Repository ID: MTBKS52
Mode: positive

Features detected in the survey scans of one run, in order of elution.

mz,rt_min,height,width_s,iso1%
243.891,12.92,2.4e1,4,-
153.960,12.93,9.1e0,4,-
102.507,12.94,5.1e0,4,-
195.995,12.95,8.1e0,5,-
102.129,12.95,6.1e0,6,-
337.285,12.95,3.3e1,6,-
112.518,12.97,1.7e1,4,-
245.888,12.97,1.3e1,4,-
114.967,12.97,6.1e0,5,-
385.289,12.98,1.7e1,3,-
125.974,12.98,1.2e1,7,-
101.971,12.98,4.1e0,4,-
429.330,12.99,1.2e1,6,-
145.952,12.99,1.2e1,4,-
182.971,13.00,3.3e1,7,-
126.980,13.00,4.1e0,4,-
101.013,13.01,7.1e0,8,-
256.930,13.01,1.3e1,5,-
491.161,13.01,3.4e0,4,-
241.895,13.03,2.4e1,5,-
112.520,13.03,2.2e1,4,-
142.993,13.03,1.3e1,4,-
130.965,13.03,1.0e1,3,-
319.294,13.03,9.1e0,5,-
137.967,13.04,1.0e1,4,-
149.033,13.04,8.1e0,4,-
159.968,13.04,5.4e0,2,-
417.203,13.04,5.1e0,5,-
340.367,13.05,2.5e1,9,-
338.286,13.05,1.1e1,6,-
102.098,13.05,7.1e0,6,-
100.016,13.06,1.6e1,8,-
313.907,13.06,9.1e0,5,-
124.963,13.06,4.1e0,3,-
186.983,13.06,2.3e1,4,-
258.902,13.06,1.3e1,4,-
610.613,13.06,4.1e0,4,-
113.968,13.07,2.7e1,15,-
158.968,13.07,2.1e1,8,-
101.510,13.07,1.0e1,3,-
182.191,13.07,6.1e0,6,-
394.354,13.07,5.1e0,4,-
101.075,13.08,1.8e1,8,-
113.019,13.09,2.7e1,28,-
100.968,13.09,7.0e0,3,-
112.523,13.10,2.2e1,5,-
142.997,13.10,1.2e1,4,-
111.626,13.10,5.1e0,4,-
115.972,13.11,2.1e1,7,-
570.450,13.11,9.1e0,5,33
102.512,13.11,4.1e0,4,-
187.994,13.11,4.1e0,4,-
102.127,13.12,9.1e0,4,-
241.888,13.12,2.4e1,6,-
114.016,13.13,8.8e0,7,-
108.960,13.13,5.1e0,5,-
186.976,13.14,2.9e1,6,-
138.975,13.14,9.1e0,6,-
107.071,13.14,4.1e0,10,-
140.999,13.15,3.3e1,33,-
115.966,13.15,2.6e1,11,-
139.030,13.16,6.1e0,3,-
289.883,13.16,3.0e0,2,-
182.963,13.17,2.7e1,10,-
101.968,13.17,4.1e0,6,-
257.926,13.17,4.1e0,3,-
186.982,13.17,2.4e1,5,-
213.892,13.17,4.1e0,4,-
165.993,13.18,1.6e1,8,-
224.998,13.18,6.1e0,6,-
103.956,13.18,4.9e0,2,-
112.521,13.19,2.1e1,4,-
110.525,13.21,4.1e0,5,-
155.006,13.22,8.1e0,2,-
101.012,13.22,7.1e0,6,-
108.966,13.22,4.1e0,5,-
435.374,13.22,4.1e0,3,-
100.016,13.23,1.6e1,8,-
156.996,13.23,1.0e1,6,-
337.282,13.24,3.7e1,6,-
245.873,13.24,1.1e1,3,-
114.021,13.24,9.1e0,6,-
102.131,13.25,6.1e0,11,-
286.907,13.26,8.1e0,3,-
102.034,13.26,4.1e0,5,-
165.990,13.27,1.8e1,5,-
124.969,13.27,6.1e0,5,-
112.518,13.28,3.1e1,5,-
113.016,13.28,2.6e1,5,-
243.892,13.28,2.8e1,6,-
483.286,13.29,2.5e1,4,-
137.969,13.29,1.3e1,7,-
114.085,13.30,5.1e0,2,-
113.963,13.31,2.4e1,8,-
101.508,13.32,7.1e0,6,-
140.999,13.33,3.3e1,9,-
539.196,13.33,2.8e1,8,-
505.258,13.34,2.5e1,8,-
110.520,13.34,5.1e0,7,-
114.015,13.35,9.4e0,8,-
102.096,13.35,7.1e0,4,-
153.130,13.35,6.1e0,6,-
182.973,13.36,3.5e1,6,-
223.988,13.36,1.7e1,3,-
243.887,13.37,2.9e1,5,-
165.995,13.37,1.6e1,4,-
100.018,13.37,1.4e1,3,-
154.971,13.37,1.4e1,5,-
417.246,13.37,1.3e1,5,-
137.973,13.38,9.6e0,4,-
482.404,13.38,6.1e0,5,-
103.962,13.38,4.1e0,3,-
715.243,13.39,5.1e0,6,-
113.018,13.39,3.2e1,14,-
138.979,13.39,9.5e0,5,-
100.967,13.39,4.1e0,7,-
483.282,13.41,2.2e1,6,-
101.509,13.41,1.2e1,5,-
101.970,13.42,8.1e0,10,-
144.990,13.42,6.5e0,6,-
243.894,13.43,3.0e1,6,-
115.967,13.43,2.5e1,4,-
165.992,13.43,2.0e1,6,-
286.911,13.43,1.0e1,4,-
141.963,13.44,4.2e1,9,-
145.958,13.44,2.5e1,8,-
337.283,13.44,2.1e1,3,-
639.155,13.45,1.1e1,5,-
312.264,13.45,3.3e1,5,-
100.013,13.45,1.7e1,6,-
438.390,13.45,8.1e0,6,-
531.399,13.45,5.1e0,6,-
111.126,13.45,5.1e0,4,-
105.960,13.45,4.1e0,5,-
223.992,13.46,2.7e1,5,-
112.520,13.47,2.9e1,23,-
526.438,13.47,6.1e0,4,-
537.210,13.48,7.1e0,4,-
146.962,13.49,4.1e0,4,-
154.970,13.50,1.5e1,7,-
505.266,13.50,1.9e1,5,-
140.958,13.50,9.3e0,5,-
110.019,13.51,2.4e1,4,-
102.132,13.51,7.4e0,3,-
491.170,13.52,6.1e0,4,-
100.012,13.53,1.6e1,3,-
465.274,13.55,3.3e1,5,-
100.957,13.55,7.1e0,5,-
142.997,13.57,1.6e1,4,-
102.094,13.58,7.1e0,5,-
128.955,13.58,7.1e0,11,-
245.883,13.59,1.8e1,3,-
102.509,13.60,6.8e0,4,-
186.983,13.61,3.9e1,6,-
141.003,13.61,3.4e1,5,-
539.194,13.61,1.9e1,3,-
243.891,13.61,3.8e1,7,-
100.015,13.61,1.8e1,17,-
223.994,13.63,2.1e1,7,-
302.983,13.63,1.7e1,10,-
125.968,13.63,1.2e1,2,-
465.264,13.64,3.4e1,8,-
113.967,13.64,1.9e1,11,-
145.958,13.66,2.3e1,4,-
101.010,13.66,8.0e0,4,-
158.964,13.67,1.1e1,5,-
117.970,13.67,1.0e1,7,-
790.589,13.67,8.7e0,5,-
109.522,13.67,6.1e0,3,-
102.097,13.67,1.2e1,2,-
101.013,13.67,9.1e0,6,-
539.202,13.68,2.6e1,5,-
142.994,13.68,2.5e1,4,-
101.072,13.68,2.2e1,10,-
182.969,13.69,4.3e1,7,-
438.397,13.69,6.1e0,5,-
141.990,13.70,2.9e1,4,-
447.256,13.71,2.6e1,7,-
113.963,13.71,1.5e1,3,-
113.520,13.71,5.1e0,3,-
112.965,13.72,6.1e0,5,-
137.965,13.72,1.5e1,7,-
144.994,13.73,1.2e1,4,-
117.965,13.73,1.1e1,4,-
160.990,13.73,4.1e0,6,-
186.981,13.74,3.4e1,6,-
113.967,13.74,1.8e1,12,-
100.960,13.75,7.1e0,5,-
114.019,13.75,7.1e0,4,-
154.998,13.76,8.7e0,3,-
795.525,13.76,8.1e0,4,-
452.407,13.76,7.1e0,5,-
243.892,13.77,3.7e1,5,-
245.887,13.77,2.1e1,9,-
138.978,13.77,1.6e1,3,-
751.544,13.77,1.1e1,3,-
284.909,13.78,1.7e1,5,-
746.549,13.78,1.3e1,5,-
102.131,13.78,1.0e1,7,-
505.258,13.78,1.0e1,4,-
